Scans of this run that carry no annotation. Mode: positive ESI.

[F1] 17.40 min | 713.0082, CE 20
mz, rel. int.
104.9928, 8
186.9957, 18
254.9825, 13
268.9979, 100
270.0006, 9
351.0019, 16
418.9897, 18
433.0043, 72
434.0083, 10
500.9912, 34
515.0088, 60
516.0099, 10
583.0002, 10
597.0119, 23
664.9983, 8
679.0145, 8

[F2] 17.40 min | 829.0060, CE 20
mz, rel. int.
268.9973, 43
351.0015, 11
418.9884, 27
433.0048, 57
434.0085, 7
500.9920, 67
501.9943, 9
515.0090, 100
516.0135, 13
582.9960, 16
597.0108, 19
664.9969, 36
666.0031, 8
679.0125, 17
747.0016, 11
829.0031, 49

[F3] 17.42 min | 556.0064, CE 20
mz, rel. int.
104.9923, 41
186.9956, 45
268.9978, 100
270.0014, 7
351.0019, 9
433.0043, 46
434.0086, 5
515.0074, 33
516.0090, 5

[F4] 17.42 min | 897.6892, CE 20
mz, rel. int.
268.9982, 47
350.9999, 18
433.0047, 66
515.0071, 100
516.0154, 19
597.0160, 32
679.0165, 39
761.0249, 20
843.0190, 20

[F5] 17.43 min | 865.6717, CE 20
mz, rel. int.
186.9944, 13
268.9969, 84
418.9883, 18
433.0051, 73
500.9882, 19
515.0075, 100
516.0080, 14
597.0123, 36
664.9958, 16
679.0152, 30
761.0256, 19
829.0059, 12
843.0179, 15

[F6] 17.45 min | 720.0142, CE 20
mz, rel. int.
104.9924, 10
186.9956, 20
268.9977, 100
270.0019, 9
351.0021, 20
433.0054, 84
434.0059, 11
515.0067, 90
516.0114, 15
597.0100, 27
679.0128, 20

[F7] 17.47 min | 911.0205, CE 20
mz, rel. int.
268.9989, 32
418.9889, 23
433.0040, 67
500.9932, 46
515.0087, 100
516.0097, 17
582.9941, 41
597.0058, 46
664.9933, 26
679.0160, 30
746.9980, 30
761.0209, 16
829.0091, 20

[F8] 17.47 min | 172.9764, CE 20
mz, rel. int.
70.0651, 73
90.9768, 72
104.9923, 100
116.0719, 26

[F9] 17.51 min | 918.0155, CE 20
mz, rel. int.
268.9978, 38
351.0014, 10
418.9882, 10
433.0041, 65
500.9930, 20
515.0072, 100
516.0109, 13
582.9949, 12
597.0112, 36
664.9960, 12
679.0123, 34
680.0179, 7
747.0110, 9
761.0141, 24
829.0049, 18
843.0158, 23
844.0222, 9
911.0074, 7

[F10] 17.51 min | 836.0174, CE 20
mz, rel. int.
186.9958, 7
254.9844, 6
268.9980, 53
351.0016, 16
418.9898, 10
433.0048, 67
434.0107, 8
500.9933, 26
515.0098, 100
516.0101, 14
582.9944, 9
597.0130, 28
598.0152, 6
664.9987, 13
679.0140, 31
747.0042, 10
761.0161, 14
829.0024, 11

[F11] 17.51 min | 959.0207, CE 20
mz, rel. int.
268.9981, 39
433.0035, 65
500.9962, 35
515.0084, 100
583.0004, 14
597.0120, 50
664.9937, 19
679.0148, 60
747.0018, 15
761.0146, 25
829.0101, 22
843.0186, 35
911.0057, 17
925.0264, 21
959.0262, 14

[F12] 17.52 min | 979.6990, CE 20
mz, rel. int.
268.9998, 45
433.0015, 52
515.0070, 100
597.0120, 48
679.0139, 46
761.0165, 23
843.0235, 28

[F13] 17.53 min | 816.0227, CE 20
mz, rel. int.
268.9992, 58
433.0038, 57
500.9889, 13
515.0092, 100
516.0118, 11
597.0084, 32
679.0146, 26
761.0192, 14

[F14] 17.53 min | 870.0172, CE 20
mz, rel. int.
186.9949, 14
268.9980, 58
433.0045, 79
500.9893, 25
515.0086, 100
516.0146, 14
582.9951, 9
597.0145, 37
679.0165, 34
761.0224, 18
843.0242, 24

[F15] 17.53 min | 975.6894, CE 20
mz, rel. int.
268.9987, 49
433.0064, 85
515.0092, 100
597.0125, 51
679.0151, 51
761.0212, 33
843.0214, 33
925.0204, 28

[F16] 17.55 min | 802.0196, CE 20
mz, rel. int.
186.9950, 6
268.9978, 53
351.0009, 11
433.0044, 68
434.0080, 8
515.0076, 100
516.0109, 12
517.0101, 4
597.0116, 31
598.0153, 6
679.0140, 26
680.0161, 5
761.0172, 18
762.0235, 4

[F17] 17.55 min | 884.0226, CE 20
mz, rel. int.
268.9981, 29
351.0024, 7
433.0054, 52
434.0100, 6
515.0071, 100
516.0109, 11
517.0130, 5
597.0117, 35
598.0151, 6
679.0151, 30
680.0166, 7
761.0162, 25
762.0195, 6
843.0226, 22
844.0228, 5

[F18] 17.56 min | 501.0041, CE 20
mz, rel. int.
104.9923, 69
172.9804, 14
186.9954, 81
187.9976, 4
254.9823, 44
268.9983, 100
270.0003, 8
336.9866, 8
351.0006, 11
418.9886, 36
419.9933, 4
433.0031, 23

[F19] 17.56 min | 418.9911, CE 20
mz, rel. int.
90.9765, 10
104.9925, 100
172.9798, 10
186.9956, 47
254.9823, 24
268.9975, 40

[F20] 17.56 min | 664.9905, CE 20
mz, rel. int.
104.9923, 7
186.9951, 12
254.9829, 22
268.9982, 100
270.0020, 8
336.9832, 7
351.0020, 13
418.9889, 24
433.0061, 35
500.9917, 50
501.9963, 8
515.0086, 42
516.0097, 6
582.9969, 7
664.9987, 19

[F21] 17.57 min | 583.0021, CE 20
mz, rel. int.
104.9927, 21
186.9957, 37
254.9823, 39
268.9979, 100
270.0024, 9
351.0011, 5
418.9888, 36
419.9918, 4
433.0045, 34
500.9944, 31
501.9956, 4
515.0100, 12
582.9950, 6

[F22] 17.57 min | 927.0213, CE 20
mz, rel. int.
268.9988, 18
351.0009, 6
433.0051, 44
434.0063, 7
515.0075, 100
516.0096, 13
597.0109, 58
598.0150, 10
679.0125, 35
680.0204, 8
761.0170, 31
762.0171, 7
843.0206, 29
844.0233, 6
925.0222, 43

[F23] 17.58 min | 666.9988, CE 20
mz, rel. int.
104.9922, 5
186.9951, 11
254.9830, 24
268.9977, 100
270.0018, 6
336.9864, 5
351.0001, 13
418.9890, 27
433.0035, 47
434.0049, 4
500.9923, 58
501.9932, 6
515.0081, 45
516.0120, 5
582.9935, 9
597.0120, 4
664.9991, 16

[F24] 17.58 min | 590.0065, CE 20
mz, rel. int.
104.9928, 22
186.9959, 32
254.9827, 14
268.9987, 100
270.0014, 6
351.0014, 9
418.9890, 13
433.0049, 35
434.0088, 5
500.9928, 18
515.0098, 31
582.9946, 5

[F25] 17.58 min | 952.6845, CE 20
mz, rel. int.
268.9978, 36
433.0057, 52
500.9924, 15
515.0079, 100
516.0111, 16
597.0102, 28
679.0164, 34
761.0197, 25
843.0151, 17

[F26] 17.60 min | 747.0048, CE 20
mz, rel. int.
186.9960, 10
254.9825, 18
268.9981, 100
270.0002, 8
351.0014, 19
418.9870, 39
433.0045, 97
434.0089, 12
500.9927, 49
501.9986, 6
515.0088, 48
516.0184, 7
582.9952, 59
597.0082, 28
598.0132, 8
664.9966, 21
679.0059, 6
747.0021, 39

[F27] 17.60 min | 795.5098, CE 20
mz, rel. int.
186.9944, 10
254.9839, 7
268.9985, 78
270.0020, 6
351.0011, 16
418.9897, 17
433.0041, 96
434.0073, 10
500.9921, 22
515.0079, 100
516.0117, 12
582.9939, 18
597.0146, 28
598.0095, 6
664.9962, 11
679.0119, 25
747.0061, 9
761.0201, 16

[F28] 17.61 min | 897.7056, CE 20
mz, rel. int.
268.9984, 52
351.0034, 19
433.0067, 58
515.0083, 100
516.0106, 17
597.0131, 43
679.0172, 27
761.0176, 23
843.0247, 28

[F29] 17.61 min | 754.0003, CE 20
mz, rel. int.
104.9931, 10
186.9961, 12
254.9820, 11
268.9983, 86
270.0031, 7
350.9998, 14
418.9883, 19
433.0045, 85
434.0105, 11
500.9923, 26
515.0082, 100
516.0137, 14
517.0133, 4
582.9918, 8
597.0118, 20
664.9984, 13
679.0186, 15
747.0046, 8

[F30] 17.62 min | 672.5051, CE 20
mz, rel. int.
104.9921, 13
186.9959, 28
254.9826, 11
268.9981, 100
270.0016, 8
351.0019, 13
418.9882, 16
433.0048, 58
434.0085, 7
500.9930, 21
515.0088, 61
516.0140, 8
582.9957, 6
597.0114, 12
665.0005, 9

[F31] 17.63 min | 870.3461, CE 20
mz, rel. int.
186.9944, 12
268.9981, 64
418.9872, 14
433.0043, 92
500.9957, 22
515.0077, 100
516.0085, 17
582.9977, 12
597.0095, 42
679.0142, 34
746.9982, 13
761.0190, 20
843.0208, 26

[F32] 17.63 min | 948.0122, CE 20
mz, rel. int.
268.9972, 39
433.0060, 73
500.9935, 20
515.0089, 100
516.0153, 16
597.0112, 47
679.0121, 43
761.0245, 24
829.0049, 16
843.0146, 33
925.0250, 19

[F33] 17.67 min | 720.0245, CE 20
mz, rel. int.
104.9926, 8
186.9954, 18
268.9980, 93
270.0016, 7
351.0019, 17
433.0045, 81
434.0077, 11
515.0082, 100
516.0117, 15
597.0112, 26
598.0164, 5
679.0148, 18
680.0166, 5

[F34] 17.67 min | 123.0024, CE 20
mz, rel. int.
81.0308, 100

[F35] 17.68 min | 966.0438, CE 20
mz, rel. int.
268.9976, 27
350.9980, 9
433.0059, 53
515.0078, 100
516.0089, 13
597.0092, 41
598.0154, 11
679.0149, 46
680.0225, 10
761.0174, 34
843.0205, 42
844.0217, 9
925.0231, 25

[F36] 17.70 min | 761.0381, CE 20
mz, rel. int.
104.9924, 5
186.9959, 9
268.9981, 77
270.0029, 5
351.0009, 16
433.0051, 100
434.0087, 12
515.0076, 88
516.0126, 13
597.0115, 60
598.0151, 10
679.0129, 23
680.0171, 4

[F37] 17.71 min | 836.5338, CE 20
mz, rel. int.
186.9958, 5
268.9979, 53
351.0018, 10
418.9862, 10
433.0049, 59
434.0094, 6
500.9919, 21
515.0078, 100
516.0129, 14
582.9954, 8
597.0122, 28
664.9983, 13
679.0138, 27
680.0065, 7
747.0073, 8
761.0182, 13
829.0042, 13

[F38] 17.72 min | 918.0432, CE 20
mz, rel. int.
268.9969, 37
351.0036, 9
433.0016, 54
434.0116, 7
500.9926, 18
515.0074, 100
516.0114, 13
582.9973, 12
597.0105, 34
598.0145, 8
665.0007, 15
679.0155, 34
747.0022, 12
761.0181, 19
829.0065, 14
843.0215, 23
911.0114, 7

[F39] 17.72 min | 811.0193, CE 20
mz, rel. int.
186.9954, 17
268.9984, 90
350.9987, 15
433.0038, 78
500.9935, 18
515.0090, 100
597.0137, 31
679.0097, 22

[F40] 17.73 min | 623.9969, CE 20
mz, rel. int.
104.9923, 22
186.9954, 24
254.9826, 22
268.9979, 100
351.0031, 15
418.9919, 17
433.0061, 48
500.9940, 27
515.0063, 33

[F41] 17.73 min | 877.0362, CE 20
mz, rel. int.
268.9981, 47
351.0041, 10
418.9888, 13
433.0029, 56
500.9913, 20
515.0073, 100
516.0139, 14
582.9913, 15
597.0098, 34
665.0007, 15
679.0165, 30
747.0059, 10
761.0212, 23
829.0095, 14
843.0230, 17

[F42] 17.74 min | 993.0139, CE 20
mz, rel. int.
269.0002, 21
433.0054, 41
500.9933, 53
515.0076, 88
597.0110, 35
665.0022, 51
679.0137, 60
747.0043, 41
829.0048, 46
843.0162, 27
993.0132, 100

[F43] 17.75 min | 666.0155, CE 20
mz, rel. int.
104.9926, 7
186.9957, 13
254.9826, 22
268.9983, 100
270.0013, 6
336.9857, 6
351.0020, 16
418.9884, 27
419.9919, 4
433.0034, 39
434.0068, 5
500.9923, 57
501.9957, 10
515.0061, 43
516.0074, 7
582.9948, 9

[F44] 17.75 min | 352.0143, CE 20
mz, rel. int.
104.9925, 100
186.9958, 36
268.9984, 19

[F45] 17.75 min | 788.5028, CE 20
mz, rel. int.
186.9960, 13
254.9823, 14
268.9980, 86
351.0042, 18
418.9881, 18
433.0035, 87
500.9925, 34
515.0101, 100
516.0125, 20
582.9956, 19
597.0140, 38
664.9964, 13
679.0156, 28
761.0201, 18

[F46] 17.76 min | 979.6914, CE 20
mz, rel. int.
268.9991, 32
433.0069, 50
515.0093, 100
597.0090, 29
679.0128, 34
761.0245, 27
843.0259, 32

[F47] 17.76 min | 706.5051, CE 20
mz, rel. int.
104.9924, 17
186.9953, 25
254.9807, 13
268.9982, 100
351.0022, 13
418.9947, 15
433.0054, 58
500.9913, 23
515.0065, 49
582.9929, 11
597.0048, 13

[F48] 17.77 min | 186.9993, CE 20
mz, rel. int.
104.9924, 100

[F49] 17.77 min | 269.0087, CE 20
mz, rel. int.
104.9924, 100
186.9958, 9

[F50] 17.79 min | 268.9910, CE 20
mz, rel. int.
104.9924, 100
186.9959, 10

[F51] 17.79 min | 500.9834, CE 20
mz, rel. int.
90.9772, 5
104.9926, 59
172.9802, 12
186.9954, 74
187.9995, 4
254.9821, 46
268.9980, 100
270.0016, 8
336.9852, 8
351.0013, 10
418.9891, 35
433.0052, 19

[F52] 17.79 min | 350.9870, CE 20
mz, rel. int.
104.9923, 100
186.9957, 34
268.9978, 18

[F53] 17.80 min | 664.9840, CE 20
mz, rel. int.
104.9918, 5
186.9960, 12
254.9825, 24
268.9978, 100
270.0003, 8
336.9821, 6
351.0012, 14
418.9896, 22
433.0032, 41
434.0108, 4
500.9919, 71
501.9956, 5
515.0079, 45
516.0123, 6
582.9955, 9
597.0134, 5

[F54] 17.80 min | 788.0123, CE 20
mz, rel. int.
268.9991, 99
350.9992, 19
418.9880, 33
433.0042, 99
500.9901, 26
515.0088, 100
516.0087, 19
582.9950, 21
597.0084, 35
664.9960, 16
679.0121, 26
761.0169, 15

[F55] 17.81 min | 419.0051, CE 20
mz, rel. int.
90.9764, 8
104.9925, 100
172.9799, 10
186.9958, 42
254.9829, 30
268.9979, 37

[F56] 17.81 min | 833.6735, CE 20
mz, rel. int.
186.9969, 8
268.9984, 67
270.0009, 9
351.0000, 14
418.9890, 14
433.0037, 76
434.0092, 8
500.9909, 35
501.9960, 9
515.0089, 100
516.0110, 13
582.9967, 13
597.0113, 35
664.9974, 16
679.0130, 29
761.0139, 12
829.0021, 15

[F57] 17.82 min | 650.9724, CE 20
mz, rel. int.
254.9823, 25
268.9975, 100
433.0061, 40
500.9876, 21
515.0086, 52

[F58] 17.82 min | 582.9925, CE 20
mz, rel. int.
104.9924, 18
172.9802, 6
186.9958, 29
254.9823, 28
268.9986, 100
270.0020, 8
351.0018, 5
418.9900, 31
433.0039, 35
500.9919, 29
515.0097, 12

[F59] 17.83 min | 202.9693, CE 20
mz, rel. int.
104.9926, 100

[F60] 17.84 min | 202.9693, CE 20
mz, rel. int.
104.9928, 100

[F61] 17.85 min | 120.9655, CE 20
mz, rel. int.
81.0314, 100

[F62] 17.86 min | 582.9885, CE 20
mz, rel. int.
104.9923, 22
186.9959, 34
254.9825, 33
268.9978, 100
270.0016, 7
350.9995, 4
418.9889, 27
433.0055, 27
500.9919, 23
501.9948, 5
515.0076, 12
582.9930, 6

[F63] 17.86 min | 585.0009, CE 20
mz, rel. int.
104.9927, 22
186.9960, 39
254.9828, 34
268.9979, 100
270.0020, 6
351.0039, 5
418.9898, 35
433.0052, 34
500.9931, 26
515.0079, 12
582.9951, 4

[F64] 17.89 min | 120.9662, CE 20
mz, rel. int.
81.0313, 100

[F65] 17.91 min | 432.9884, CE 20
mz, rel. int.
104.9924, 100
186.9956, 55
268.9978, 63

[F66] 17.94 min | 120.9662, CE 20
mz, rel. int.
81.0316, 100

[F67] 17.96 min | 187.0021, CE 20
mz, rel. int.
104.9925, 100

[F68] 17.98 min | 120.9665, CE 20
mz, rel. int.
81.0308, 100

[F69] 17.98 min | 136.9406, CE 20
mz, rel. int.
81.0306, 100

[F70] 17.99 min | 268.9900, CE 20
mz, rel. int.
104.9924, 100
186.9958, 9

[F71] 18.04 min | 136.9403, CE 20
mz, rel. int.
81.0312, 100

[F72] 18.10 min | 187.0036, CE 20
mz, rel. int.
104.9924, 100

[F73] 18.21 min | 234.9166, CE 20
mz, rel. int.
136.9410, 100

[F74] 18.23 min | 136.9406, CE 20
mz, rel. int.
81.0314, 100

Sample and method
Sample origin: Homo sapiens
Instrument: Bruker Impact II QqTOF
Preparation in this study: Serum extracted with methanol and methyl tert-butyl ether, polar phase reconstituted in acetonitrile/water; HILIC (SeQuant ZIC-pHILIC) LC-MS/MS on Bruker Impact II QqTOF, data-dependent acquisition, positive mode.
Study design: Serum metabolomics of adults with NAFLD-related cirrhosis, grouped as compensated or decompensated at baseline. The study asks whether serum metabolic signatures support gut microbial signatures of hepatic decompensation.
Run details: method: HILIC; SeQuant ZIC-pHILIC Column; Bruker Impact II QqTOF; clinical group: compensated NAFLD-related cirrhosis; material: serum; chromatography: HILIC; SeQuant ZIC-pHILIC Column
Data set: Cirrhosis-related metabolomics study
Accession: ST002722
